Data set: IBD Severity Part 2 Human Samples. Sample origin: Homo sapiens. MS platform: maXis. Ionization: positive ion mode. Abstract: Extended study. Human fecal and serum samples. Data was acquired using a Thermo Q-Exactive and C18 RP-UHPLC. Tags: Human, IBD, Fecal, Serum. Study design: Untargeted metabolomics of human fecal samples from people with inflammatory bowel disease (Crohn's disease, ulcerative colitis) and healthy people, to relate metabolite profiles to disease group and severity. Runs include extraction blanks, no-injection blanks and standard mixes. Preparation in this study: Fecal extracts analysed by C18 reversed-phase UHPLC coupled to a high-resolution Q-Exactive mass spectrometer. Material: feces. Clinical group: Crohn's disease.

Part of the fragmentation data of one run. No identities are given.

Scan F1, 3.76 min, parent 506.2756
89.0588|999
481.2664|830
133.0853|713
166.0910|467
393.2106|465
503.2782|408
349.1857|382
177.1148|315
437.2365|315
484.2544|285

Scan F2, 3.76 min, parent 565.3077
565.2997|999
89.0597|250
133.0838|165
177.1139|159
563.3900|150
529.2562|148
221.1366|111
563.1573|87
509.2750|82
549.2217|71

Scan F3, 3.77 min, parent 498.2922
133.0857|999
89.0596|876
437.2354|666
393.2113|483
177.1113|430
481.2629|427
349.1846|387
449.2369|360
305.1566|279
361.1829|274

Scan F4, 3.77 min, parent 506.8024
133.0853|999
437.2386|508
177.1109|466
481.2606|460
89.0604|441
349.1911|370
261.1298|363
484.2557|311
87.0433|249
393.2093|222

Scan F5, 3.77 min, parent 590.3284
587.3112|999
587.8135|986
588.3119|221
588.8120|139
133.0845|95
305.1523|83
89.0578|81

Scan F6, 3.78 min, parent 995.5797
888.7983|999
888.2194|854

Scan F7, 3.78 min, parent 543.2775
509.2761|999
517.2583|567
509.7747|538
517.7617|280
510.2752|229
518.2572|101
303.1700|61
510.7845|58
495.2445|44
277.0965|43

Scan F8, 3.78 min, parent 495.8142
89.0590|999
133.0855|866
393.2089|466
481.2633|457
305.1551|370
437.2392|349
177.1126|331
493.2623|295
361.1848|264
449.2370|238

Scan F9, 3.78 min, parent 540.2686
509.2753|999
517.2558|754
517.7576|376
537.3898|330
509.7775|277
538.3984|147
510.2820|113
495.2440|109
501.3749|108
506.2650|70

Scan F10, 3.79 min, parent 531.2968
528.2800|999
528.7822|616
529.2814|340
89.0598|113
133.0852|108
529.7829|84
437.2366|77
393.2076|74

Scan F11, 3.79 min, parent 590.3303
587.3111|999
587.8142|461
588.3113|307
133.0876|187
89.0599|121
588.8126|117
283.1727|103
580.3363|81
547.2582|71
548.2336|70

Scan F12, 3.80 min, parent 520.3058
133.0860|999
89.0594|688
437.2373|512
393.2112|370
493.2647|319
349.1832|304
481.2606|303
177.1120|272
305.1559|233
405.2101|216

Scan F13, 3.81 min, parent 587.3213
133.0851|999
89.0605|570
177.1127|399
365.1834|206
219.1208|173
195.1243|142
101.0602|133
425.1127|128
145.0856|126
534.5428|124

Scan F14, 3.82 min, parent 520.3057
133.0856|999
89.0594|979
393.2099|613
437.2364|563
177.1126|526
481.2654|441
349.1829|420
493.2618|345
449.2332|286
144.0783|252

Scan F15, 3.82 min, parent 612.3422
612.3336|999
609.3244|133
609.8275|90
610.3326|27
133.0863|16
393.2136|15
177.1163|13
608.7966|12
134.0872|8
349.1875|7

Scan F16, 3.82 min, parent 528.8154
133.0864|999
89.0595|902
393.2118|354
493.2614|346
177.1101|343
437.2346|306
166.0958|301
482.2676|299
526.2892|287
188.1028|251

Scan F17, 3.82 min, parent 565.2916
531.2854|999
531.7922|518
539.2686|318
539.7748|240
532.2938|135
540.2725|88
133.0854|78
540.7785|67
429.7059|60
517.2499|55

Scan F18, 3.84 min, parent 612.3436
133.0857|999
609.8260|662
89.0595|559
609.3228|556
177.1142|505
221.1375|338
145.0861|273
610.3168|273
101.0587|197
610.8278|183

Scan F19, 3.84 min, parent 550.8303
133.0847|999
89.0592|537
437.2346|367
481.2665|344
449.2395|272
177.1124|255
393.2016|240
542.8107|213
537.2914|177
349.1859|169

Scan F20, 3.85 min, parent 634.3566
631.3361|999
631.8369|553
632.3400|316
133.0865|241
89.0597|156
632.8410|155
437.2514|90
622.0278|86
247.1619|80
177.1085|77

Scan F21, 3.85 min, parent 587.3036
553.3003|999
561.2830|537
553.8075|401
554.3020|242
561.7878|236
562.2874|168
554.8046|71
564.2907|65
564.7928|51

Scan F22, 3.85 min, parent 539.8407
133.0861|999
89.0594|962
437.2379|540
481.2620|528
393.2076|522
525.2866|511
177.1112|503
493.2613|316
537.2846|297
305.1553|284

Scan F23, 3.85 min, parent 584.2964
561.2849|999
553.3005|768
561.7853|537
553.8039|405
562.2916|185
564.2894|68
554.3057|67
563.7839|66
539.2726|59
582.2992|45

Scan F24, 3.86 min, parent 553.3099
553.3019|999
550.2934|69
550.7964|44
229.1546|15
551.2924|14
551.7991|9
525.2881|7
133.0861|6
89.0601|6
177.1108|5

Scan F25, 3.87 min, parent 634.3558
634.3470|999
631.3348|124
133.0856|59
631.8326|44
632.3365|33
630.8364|17
632.8453|14
283.1737|11

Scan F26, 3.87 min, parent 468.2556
344.1724|999
343.1638|415
285.1613|309
345.1747|287
156.0755|197
286.1644|69
251.0984|67
468.2566|66
119.0827|60
271.1483|60

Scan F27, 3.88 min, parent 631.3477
133.0847|999
89.0601|498
177.1115|284
134.0888|165
175.0946|130
221.1425|125
531.3998|108
101.0616|104
453.0898|102
146.8788|99

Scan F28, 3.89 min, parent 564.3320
133.0850|999
89.0597|514
437.2333|461
177.1124|361
393.2100|302
481.2636|293
525.2925|277
537.2877|205
166.0892|188
349.1832|186

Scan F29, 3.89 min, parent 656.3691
653.3475|999
653.8517|585
177.1130|201
133.0857|179
654.3541|169
89.0583|122
654.8590|84
163.0563|81
349.1855|77
652.7893|75

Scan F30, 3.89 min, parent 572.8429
133.0848|999
481.2609|440
302.1469|379
437.2386|379
177.1119|371
449.1732|332
393.2081|302
525.2773|299
166.0885|288
569.3020|274

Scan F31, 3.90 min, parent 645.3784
133.0854|999
89.0598|465
333.0639|354
177.1153|323
437.2304|258
575.8121|257
393.2190|199
554.2551|186
131.0710|185
349.1823|175

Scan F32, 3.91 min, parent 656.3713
133.0846|999
653.3539|555
177.1148|536
653.8494|280
89.0584|228
161.1183|175
654.3569|172
166.0908|136
550.2745|113
145.0855|110

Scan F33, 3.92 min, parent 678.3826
675.3634|999
675.8681|562
177.1112|342
676.3481|203
87.0437|173
363.1282|173
349.1828|161
668.3889|155
674.8383|146
554.2835|130

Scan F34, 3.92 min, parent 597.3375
594.3196|999
594.8202|386
554.2455|379
133.0854|339
595.3214|286
89.0583|168
555.2463|104
177.1128|90
572.2596|85
595.2193|85

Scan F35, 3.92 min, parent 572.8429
133.0855|999
89.0594|619
177.1126|393
327.1988|126
221.1354|100
101.0587|96
571.2722|91
131.0681|85
527.9327|83
99.0443|78

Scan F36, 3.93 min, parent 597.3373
594.3195|999
594.8195|694
595.3251|385
595.2224|211
133.0866|152
595.1816|126
554.2406|121
177.1102|116
595.8207|115
462.2719|104

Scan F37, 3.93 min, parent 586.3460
133.0855|999
89.0595|621
581.3130|241
481.2628|225
569.3141|200
177.1102|169
349.1852|161
393.2056|144
493.2645|126
438.2403|125

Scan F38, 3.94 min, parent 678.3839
675.8580|999
675.3605|645
133.0852|527
676.3727|508
89.0598|414
674.8515|198
181.0926|192
676.8759|176
572.4102|156

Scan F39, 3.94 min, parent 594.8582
133.0861|999
554.2531|955
89.0600|537
221.1375|489
555.2470|392
261.1306|374
572.2518|374
569.3137|361
233.1438|326
525.2949|321

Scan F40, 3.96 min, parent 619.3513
540.0080|999
616.3330|984
616.8315|527
617.3364|325
133.0854|324
558.0178|186
477.9898|180
541.0098|149
318.1833|148
210.1186|120

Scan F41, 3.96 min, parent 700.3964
700.3878|999
644.0096|177
697.8895|93
697.3830|88
89.0583|70
177.1121|58
657.2505|45
565.8290|38
464.0995|37
496.7715|36

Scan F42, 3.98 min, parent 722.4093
720.3547|999
719.3965|341
177.1145|146
504.2689|120
711.4216|113
720.2591|107
437.2629|102
571.1365|100

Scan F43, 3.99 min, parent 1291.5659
325.1138|999
487.1651|445
326.1138|172
649.2178|130
145.0488|85
488.1726|66
650.2352|49
811.2646|44
163.0591|44
327.1213|42

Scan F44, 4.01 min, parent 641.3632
641.3565|999
638.3448|97
638.8455|90
213.1240|40
481.2636|38
622.0295|38
555.7932|36
366.0689|34
542.6541|34
575.0886|34

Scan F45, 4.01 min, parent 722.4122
720.2953|999
133.0862|884
720.3633|442
89.0594|357
221.1366|323
177.1065|316
147.0053|214
665.3918|214
626.1334|211
375.1967|207

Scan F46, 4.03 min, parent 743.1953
147.0446|999
303.0506|445
309.0969|302
291.0858|238
304.0498|172
741.4010|96
119.0493|68
494.1330|59
127.0364|57
644.0148|57

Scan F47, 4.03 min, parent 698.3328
698.3234|999
450.1709|769
573.2427|271
451.1701|148
574.2463|130
575.2464|124
301.1573|80
288.9234|60
283.1457|58
147.0423|57

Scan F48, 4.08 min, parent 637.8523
229.1541|999
583.3087|270
635.2843|269
355.1560|262
230.1600|120
545.3001|103
147.0388|99
622.0226|90
512.2114|88
356.1725|83

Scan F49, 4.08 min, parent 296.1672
124.0745|999
125.0833|635
285.1569|400
110.0586|356
136.0763|138
164.0708|134
211.1183|67
170.9633|58
180.1005|58
271.1390|58

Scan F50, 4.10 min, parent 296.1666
124.0752|999
125.0832|341
110.0597|339
285.1606|262
164.0696|194
96.0806|162
211.1264|134
126.0896|123
286.1601|94
225.1373|74

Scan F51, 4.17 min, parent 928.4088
610.1747|999
448.1237|507
430.1118|468
928.3959|374
412.1078|161
611.1789|161
142.0275|147
449.1289|126
286.0679|124
268.0581|108

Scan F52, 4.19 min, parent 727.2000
147.0445|999
287.0521|442
309.0981|282
148.0459|162
288.0582|116
165.0575|89
289.0612|65
292.0927|64
311.1044|53

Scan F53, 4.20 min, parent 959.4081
479.1153|999
443.0958|793
317.0660|701
281.0426|674
173.0202|673
299.0502|344
480.1144|196
407.0707|152
264.0350|124
183.0057|114

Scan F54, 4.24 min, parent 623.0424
540.0070|999
477.9884|332
558.0172|309
393.9685|192
475.9972|184
455.9890|140
413.9771|139
415.9741|133
331.9545|131
541.0034|120

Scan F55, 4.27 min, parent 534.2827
429.2319|999
447.2419|918
465.2530|888
483.2623|738
411.2217|434
448.2458|268
430.2338|257
511.2600|225
484.2698|218
466.2537|206

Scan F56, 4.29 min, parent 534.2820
447.2418|999
429.2282|981
465.2530|547
483.2599|510
411.2224|426
448.2452|352
466.2542|284
511.2568|219
430.2340|189
484.2667|144

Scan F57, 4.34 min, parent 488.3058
486.3231|999
488.3021|215
468.3137|44
235.1535|40

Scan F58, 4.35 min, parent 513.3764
513.3693|999
497.3755|61
197.1653|20
148.1136|14
496.3686|14
261.1510|13
480.3301|13
495.3596|11
363.2112|11
511.2948|10

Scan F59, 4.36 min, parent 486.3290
486.3223|999
468.3163|95
461.2155|55
443.2065|49
441.1980|46
178.1231|36
235.1597|36
459.2091|35
484.2940|33
119.0857|29

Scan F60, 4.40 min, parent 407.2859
353.2479|999
213.1635|908
307.2422|862
197.1325|654
145.1010|456
159.1161|385
243.1370|340
199.1480|326
335.2367|321
147.1158|306
